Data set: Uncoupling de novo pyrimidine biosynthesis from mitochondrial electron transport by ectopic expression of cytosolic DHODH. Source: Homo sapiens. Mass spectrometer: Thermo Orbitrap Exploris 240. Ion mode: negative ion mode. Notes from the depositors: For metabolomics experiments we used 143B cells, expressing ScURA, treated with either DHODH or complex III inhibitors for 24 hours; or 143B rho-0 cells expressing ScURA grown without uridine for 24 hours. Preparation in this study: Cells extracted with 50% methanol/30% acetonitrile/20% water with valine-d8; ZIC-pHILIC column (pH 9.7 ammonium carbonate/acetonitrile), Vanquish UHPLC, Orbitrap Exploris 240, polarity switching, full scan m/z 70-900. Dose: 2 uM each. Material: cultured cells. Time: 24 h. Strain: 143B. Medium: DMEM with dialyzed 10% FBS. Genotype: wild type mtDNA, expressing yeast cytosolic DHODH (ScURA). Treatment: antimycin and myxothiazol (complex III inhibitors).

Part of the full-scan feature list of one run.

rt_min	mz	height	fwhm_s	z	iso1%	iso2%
16.30	636.794	1.2e5	7	-	-	-
16.31	83.025	4.3e5	8	-	-	-
16.31	68.014	1.5e5	7	-	-	-
16.33	176.961	2.4e5	17	-	-	-
16.33	175.960	2.4e5	11	-	-	-
16.38	234.923	2.5e5	7	-	-	-
16.39	89.024	4.3e5	63	-	-	-
16.39	396.860	1.9e5	16	-	-	-
16.39	128.997	8.8e4	8	-	-	-
16.41	60.009	1.7e6	165	-	-	-
16.42	156.946	1.4e6	12	-	-	-
16.42	191.020	4.3e5	6	-	-	-
16.44	214.937	5.6e5	45	-	-	-
16.44	185.118	1.3e5	16	-	-	-
16.46	254.929	1.4e5	10	-	-	-
16.46	352.924	1.1e5	7	-	-	-
16.47	156.946	1.6e6	26	-	-	-
16.47	724.830	2.9e5	41	-	-	-
16.47	572.824	9.1e4	9	-	-	-
16.49	274.887	1.6e5	7	-	-	-
16.50	216.925	2.0e5	58	-	-	-
16.50	249.885	1.6e5	19	-	-	-
16.50	93.001	1.5e5	8	-	-	-
16.50	388.867	1.5e5	22	-	-	-
16.52	129.056	2.1e5	15	-	-	-
16.52	270.907	1.3e5	11	-	-	-
16.53	184.961	1.7e5	20	-	-	-
16.53	293.176	9.6e4	12	-	-	-
16.55	570.835	1.6e5	16	-	-	-
16.55	272.934	1.2e5	5	-	-	-
16.57	256.918	1.5e5	24	-	-	-
16.57	254.929	1.3e5	11	-	-	-
16.58	432.831	1.3e5	5	-	-	-
16.58	281.161	1.2e5	12	-	-	-
16.58	418.842	8.9e4	8	-	-	-
16.60	226.864	3.6e5	19	-	-	-
16.60	548.854	1.7e5	37	-	-	-
16.61	350.913	1.2e5	8	-	-	-
16.63	199.170	3.4e5	58	-	-	-
16.64	117.019	2.1e5	7	-	-	-
16.64	61.011	1.3e5	7	-	-	-
16.66	274.882	9.4e5	13	-	-	-
16.66	281.249	1.5e5	22	-	-	-
16.68	746.812	3.7e5	11	-	-	-
16.68	60.981	3.0e5	7	-	-	-
16.69	60.991	9.2e5	20	-	-	-
16.71	239.140	3.5e5	60	-	-	-
16.72	61.000	5.5e5	9	-	-	-
16.72	60.986	4.9e5	7	-	-	-
16.72	157.087	1.6e5	13	-	-	-
16.74	526.884	8.4e5	46	-	-	-
16.74	572.824	1.2e5	8	-	-	-
16.75	438.848	1.9e5	10	-	-	-
16.75	185.118	9.8e4	6	-	-	-
16.77	131.071	1.4e5	9	-	-	-
16.77	166.994	1.3e5	18	-	-	-
16.78	83.025	1.2e6	4	-	-	-
16.78	68.014	7.4e5	4	-	-	-
16.78	109.041	5.8e5	4	-	-	-
16.78	106.041	5.5e5	5	-	-	-
16.78	374.878	3.0e5	32	-	-	-
16.78	82.030	2.5e5	16	-	-	-
16.78	86.025	2.3e5	4	-	-	-
16.78	95.025	1.9e5	7	-	-	-
16.78	88.040	1.4e5	6	-	-	-
16.78	71.014	1.0e5	7	-	-	-
16.80	352.924	1.5e5	9	-	-	-
16.80	416.854	1.3e5	7	-	-	-
16.82	91.022	6.8e5	15	-	-	-
16.85	270.907	1.2e5	20	-	-	-
16.86	98.967	2.1e5	68	-	-	-
16.86	60.980	1.5e5	45	-	-	-
16.88	372.902	1.4e6	81	-	-	-
16.88	394.871	2.7e5	11	-	-	-
16.88	84.009	1.6e5	52	-	-	-
16.88	241.217	1.3e5	34	-	-	-
16.89	85.030	1.9e5	40	-	-	-
16.91	392.876	1.3e5	7	-	-	-
16.93	156.946	1.2e6	5	-	-	-
16.93	96.960	1.1e5	8	-	-	-
16.94	83.025	8.5e5	5	-	-	-
16.94	109.041	5.5e5	7	-	-	-
16.94	68.014	4.8e5	6	-	-	-
16.94	136.052	2.1e5	6	-	-	-
16.94	86.025	2.0e5	7	-	-	-
16.94	157.123	1.8e5	7	-	-	-
16.96	548.866	8.6e5	68	-	-	-
16.96	61.000	5.4e5	9	-	-	-
16.96	98.025	4.0e5	7	-	-	-
16.96	372.890	2.6e5	8	-	-	-
16.96	272.924	2.1e5	40	-	-	-
16.97	196.939	1.6e6	7	-	-	-
16.97	60.986	5.7e5	4	-	-	-
16.97	106.041	4.5e5	8	-	-	-
16.97	122.036	1.4e5	7	-	-	-
16.99	60.969	1.5e5	10	-	-	-
17.00	194.906	7.0e5	7	-	-	-
17.02	396.860	1.3e5	12	-	-	-
17.02	93.001	1.3e5	16	-	-	-
17.03	388.867	2.3e5	41	-	-	-
